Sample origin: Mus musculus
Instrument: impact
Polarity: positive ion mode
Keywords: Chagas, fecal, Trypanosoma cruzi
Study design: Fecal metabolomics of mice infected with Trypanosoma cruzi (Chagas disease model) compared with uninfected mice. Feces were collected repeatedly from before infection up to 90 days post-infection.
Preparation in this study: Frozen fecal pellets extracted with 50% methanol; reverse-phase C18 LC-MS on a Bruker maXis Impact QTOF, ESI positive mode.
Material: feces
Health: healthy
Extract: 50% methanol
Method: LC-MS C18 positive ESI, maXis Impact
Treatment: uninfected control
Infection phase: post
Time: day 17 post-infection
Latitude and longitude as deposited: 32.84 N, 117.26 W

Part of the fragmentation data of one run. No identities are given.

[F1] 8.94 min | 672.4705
mass = 89.0656, abundance = 1107
mass = 115.0802, abundance = 1116
mass = 117.0956, abundance = 3000
mass = 133.0898, abundance = 2284
mass = 175.1363, abundance = 2002
mass = 177.1162, abundance = 1471
mass = 669.4512, abundance = 2969
mass = 669.9481, abundance = 1704
mass = 670.4577, abundance = 10000
mass = 670.9601, abundance = 6831

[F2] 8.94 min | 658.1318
mass = 87.0504, abundance = 4087
mass = 89.0651, abundance = 3999
mass = 99.0856, abundance = 4341
mass = 115.0801, abundance = 3977
mass = 117.0961, abundance = 10000
mass = 133.0891, abundance = 6064
mass = 157.1285, abundance = 3616
mass = 175.1380, abundance = 7319
mass = 177.1183, abundance = 4036
mass = 233.1798, abundance = 4043

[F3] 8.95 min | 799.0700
mass = 99.0849, abundance = 4048
mass = 115.0796, abundance = 4048
mass = 117.0953, abundance = 10000
mass = 157.1270, abundance = 5361
mass = 175.1378, abundance = 8833
mass = 233.1767, abundance = 5601
mass = 389.2520, abundance = 3713
mass = 447.2943, abundance = 4951
mass = 505.3377, abundance = 3972
mass = 767.4760, abundance = 3972

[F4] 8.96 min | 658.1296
mass = 89.0652, abundance = 2915
mass = 99.0851, abundance = 2734
mass = 115.0803, abundance = 5225
mass = 117.0962, abundance = 10000
mass = 133.0906, abundance = 6108
mass = 157.1260, abundance = 3567
mass = 175.1367, abundance = 5234
mass = 177.1155, abundance = 3586
mass = 389.2515, abundance = 3132
mass = 447.2970, abundance = 3728

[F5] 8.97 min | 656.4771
mass = 89.0651, abundance = 5293
mass = 99.0859, abundance = 4373
mass = 115.0809, abundance = 3945
mass = 117.0957, abundance = 10000
mass = 133.0909, abundance = 5591
mass = 157.1269, abundance = 4077
mass = 175.1368, abundance = 5952
mass = 177.1175, abundance = 4380
mass = 389.2527, abundance = 3108
mass = 447.2942, abundance = 3323

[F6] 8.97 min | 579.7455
mass = 117.0961, abundance = 7285
mass = 175.1370, abundance = 6611
mass = 313.2016, abundance = 3684
mass = 331.2063, abundance = 3684
mass = 363.2046, abundance = 3618
mass = 389.2527, abundance = 6890
mass = 447.2948, abundance = 10000
mass = 505.3356, abundance = 7046
mass = 512.3270, abundance = 3232
mass = 563.3826, abundance = 5000

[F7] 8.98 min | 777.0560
mass = 99.0858, abundance = 3914
mass = 103.0436, abundance = 3379
mass = 117.0958, abundance = 9976
mass = 157.1271, abundance = 4595
mass = 175.1371, abundance = 10000
mass = 233.1771, abundance = 4812
mass = 389.2549, abundance = 3030
mass = 433.2436, abundance = 3035
mass = 447.2942, abundance = 3997
mass = 505.3319, abundance = 3232

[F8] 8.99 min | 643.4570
mass = 89.0641, abundance = 3892
mass = 99.0852, abundance = 3921
mass = 115.0789, abundance = 4158
mass = 117.0956, abundance = 10000
mass = 133.0897, abundance = 6099
mass = 157.1264, abundance = 3318
mass = 175.1360, abundance = 6475
mass = 177.1156, abundance = 4124
mass = 233.1763, abundance = 4644
mass = 447.2934, abundance = 3528

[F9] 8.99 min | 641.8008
mass = 89.0652, abundance = 4011
mass = 115.0794, abundance = 3357
mass = 117.0960, abundance = 10000
mass = 133.0895, abundance = 6753
mass = 157.1275, abundance = 4536
mass = 175.1361, abundance = 8579
mass = 177.1166, abundance = 4297
mass = 233.1776, abundance = 3257
mass = 447.2947, abundance = 4414
mass = 505.3350, abundance = 3086

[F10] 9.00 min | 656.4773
mass = 87.0501, abundance = 3376
mass = 117.0957, abundance = 10000
mass = 133.0898, abundance = 5732
mass = 175.1369, abundance = 8276
mass = 177.1169, abundance = 5239
mass = 233.1773, abundance = 3621
mass = 389.2508, abundance = 5229
mass = 447.2926, abundance = 4851
mass = 505.3347, abundance = 4575
mass = 563.3773, abundance = 3369

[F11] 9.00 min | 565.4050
mass = 99.0846, abundance = 5566
mass = 117.0965, abundance = 6987
mass = 157.1091, abundance = 5073
mass = 175.1388, abundance = 8262
mass = 331.2111, abundance = 6089
mass = 389.2543, abundance = 10000
mass = 435.2589, abundance = 4812
mass = 447.2977, abundance = 7100
mass = 551.3420, abundance = 5737
mass = 563.3777, abundance = 7363

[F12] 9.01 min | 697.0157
mass = 117.0959, abundance = 10000
mass = 157.1275, abundance = 3826
mass = 175.1367, abundance = 7554
mass = 186.1284, abundance = 2937
mass = 233.1774, abundance = 3872
mass = 389.2546, abundance = 6626
mass = 447.2937, abundance = 6455
mass = 505.3364, abundance = 5913
mass = 563.3789, abundance = 4360
mass = 621.4184, abundance = 4006

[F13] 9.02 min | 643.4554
mass = 117.0957, abundance = 10000
mass = 133.0905, abundance = 5132
mass = 157.1274, abundance = 3723
mass = 175.1370, abundance = 6143
mass = 233.1769, abundance = 3325
mass = 389.2540, abundance = 4343
mass = 437.2347, abundance = 3606
mass = 447.2932, abundance = 4692
mass = 505.3337, abundance = 3708
mass = 563.3772, abundance = 3274

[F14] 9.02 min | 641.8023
mass = 89.0656, abundance = 3870
mass = 117.0959, abundance = 10000
mass = 133.0905, abundance = 6924
mass = 157.1263, abundance = 3396
mass = 175.1365, abundance = 7974
mass = 389.2520, abundance = 4377
mass = 447.2921, abundance = 5308
mass = 491.3073, abundance = 3223
mass = 505.3344, abundance = 4692
mass = 563.3749, abundance = 3938

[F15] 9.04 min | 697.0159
mass = 115.0796, abundance = 3047
mass = 117.0956, abundance = 10000
mass = 157.1268, abundance = 3342
mass = 175.1370, abundance = 7319
mass = 233.1776, abundance = 4128
mass = 389.2526, abundance = 6123
mass = 447.2949, abundance = 8003
mass = 505.3359, abundance = 6196
mass = 563.3783, abundance = 4856
mass = 621.4193, abundance = 3687

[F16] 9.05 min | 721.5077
mass = 87.0493, abundance = 2361
mass = 89.0652, abundance = 2401
mass = 99.0853, abundance = 3000
mass = 115.0794, abundance = 3435
mass = 117.0955, abundance = 10000
mass = 133.0910, abundance = 6279
mass = 157.1266, abundance = 3018
mass = 175.1372, abundance = 6851
mass = 177.1165, abundance = 3157
mass = 233.1801, abundance = 4460

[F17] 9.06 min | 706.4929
mass = 87.0494, abundance = 2815
mass = 89.0648, abundance = 2625
mass = 99.0861, abundance = 3840
mass = 115.0806, abundance = 2979
mass = 117.0956, abundance = 10000
mass = 133.0900, abundance = 5293
mass = 157.1263, abundance = 3262
mass = 175.1364, abundance = 7886
mass = 177.1169, abundance = 4463
mass = 233.1794, abundance = 2620

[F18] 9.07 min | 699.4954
mass = 117.0957, abundance = 10000
mass = 133.0901, abundance = 4259
mass = 157.1081, abundance = 3712
mass = 175.1369, abundance = 6838
mass = 233.1772, abundance = 3791
mass = 389.2518, abundance = 7165
mass = 447.2939, abundance = 8482
mass = 505.3367, abundance = 6144
mass = 563.3790, abundance = 5428
mass = 621.4177, abundance = 4097

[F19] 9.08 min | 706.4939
mass = 87.0498, abundance = 4331
mass = 89.0650, abundance = 3640
mass = 99.0854, abundance = 5039
mass = 115.0802, abundance = 3206
mass = 117.0963, abundance = 10000
mass = 133.0898, abundance = 9688
mass = 157.1263, abundance = 4089
mass = 175.1366, abundance = 8950
mass = 177.1172, abundance = 5591
mass = 233.1780, abundance = 4304

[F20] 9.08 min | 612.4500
mass = 99.0868, abundance = 4795
mass = 117.0951, abundance = 10000
mass = 133.0902, abundance = 5342
mass = 175.1368, abundance = 9214
mass = 285.0133, abundance = 4841
mass = 355.0736, abundance = 9546
mass = 389.2507, abundance = 7065
mass = 447.2930, abundance = 9448
mass = 505.3320, abundance = 9185
mass = 563.3729, abundance = 4827

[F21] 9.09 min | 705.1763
mass = 87.0492, abundance = 2515
mass = 89.0656, abundance = 2944
mass = 99.0852, abundance = 3147
mass = 117.0951, abundance = 10000
mass = 133.0908, abundance = 7241
mass = 157.1259, abundance = 4124
mass = 175.1369, abundance = 8174
mass = 177.1160, abundance = 5439
mass = 233.1783, abundance = 3643
mass = 521.3287, abundance = 2773

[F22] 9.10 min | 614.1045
mass = 99.0849, abundance = 3750
mass = 117.0960, abundance = 7852
mass = 133.0900, abundance = 4368
mass = 175.1372, abundance = 6099
mass = 355.0734, abundance = 4167
mass = 389.2497, abundance = 6704
mass = 447.2943, abundance = 10000
mass = 505.3307, abundance = 4734
mass = 563.3726, abundance = 4680
mass = 581.3513, abundance = 3879

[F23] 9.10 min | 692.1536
mass = 89.0652, abundance = 2166
mass = 99.0856, abundance = 3530
mass = 115.0798, abundance = 2998
mass = 117.0960, abundance = 10000
mass = 133.0903, abundance = 5117
mass = 157.1272, abundance = 3354
mass = 175.1364, abundance = 6802
mass = 177.1175, abundance = 2998
mass = 233.1784, abundance = 2671
mass = 447.2935, abundance = 2360

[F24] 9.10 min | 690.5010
mass = 87.0488, abundance = 2729
mass = 99.0858, abundance = 3708
mass = 117.0957, abundance = 10000
mass = 133.0905, abundance = 5542
mass = 157.1263, abundance = 2690
mass = 175.1370, abundance = 5718
mass = 177.1169, abundance = 3931
mass = 233.1785, abundance = 4185
mass = 389.2507, abundance = 2915
mass = 505.3337, abundance = 2737

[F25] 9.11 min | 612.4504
mass = 117.0960, abundance = 9160
mass = 133.0906, abundance = 3936
mass = 175.1377, abundance = 6255
mass = 233.1790, abundance = 4636
mass = 349.1847, abundance = 4380
mass = 389.2550, abundance = 6260
mass = 447.2929, abundance = 10000
mass = 505.3320, abundance = 7319
mass = 563.3688, abundance = 6221
mass = 610.3973, abundance = 4070

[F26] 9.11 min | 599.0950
mass = 99.0842, abundance = 3513
mass = 115.0794, abundance = 3953
mass = 117.0957, abundance = 10000
mass = 133.0900, abundance = 4419
mass = 157.1273, abundance = 3374
mass = 175.1359, abundance = 7583
mass = 389.2549, abundance = 6777
mass = 447.2952, abundance = 7500
mass = 505.3358, abundance = 6943
mass = 563.3771, abundance = 3669

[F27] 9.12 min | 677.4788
mass = 89.0647, abundance = 4666
mass = 99.0850, abundance = 4036
mass = 115.0805, abundance = 3262
mass = 117.0958, abundance = 10000
mass = 133.0900, abundance = 7236
mass = 157.1283, abundance = 3040
mass = 175.1373, abundance = 6152
mass = 177.1151, abundance = 3347
mass = 233.1775, abundance = 3574
mass = 637.4130, abundance = 2593

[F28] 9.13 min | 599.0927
mass = 117.0954, abundance = 8071
mass = 133.0905, abundance = 4705
mass = 157.1264, abundance = 3499
mass = 175.1370, abundance = 7188
mass = 313.2021, abundance = 4016
mass = 389.2533, abundance = 6738
mass = 447.2952, abundance = 10000
mass = 505.3375, abundance = 7373
mass = 563.3762, abundance = 4553
mass = 595.3696, abundance = 3777

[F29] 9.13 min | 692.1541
mass = 99.0858, abundance = 3940
mass = 117.0954, abundance = 10000
mass = 133.0908, abundance = 4900
mass = 157.1261, abundance = 4756
mass = 175.1371, abundance = 7534
mass = 177.1172, abundance = 4001
mass = 233.1773, abundance = 4678
mass = 389.2520, abundance = 4316
mass = 447.2936, abundance = 4260
mass = 505.3360, abundance = 4026

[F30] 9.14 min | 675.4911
mass = 89.0646, abundance = 4285
mass = 99.0853, abundance = 4714
mass = 115.0799, abundance = 4507
mass = 117.0956, abundance = 10000
mass = 133.0901, abundance = 6841
mass = 144.0821, abundance = 3059
mass = 157.1260, abundance = 3230
mass = 175.1378, abundance = 7349
mass = 177.1164, abundance = 4678
mass = 233.1781, abundance = 2830
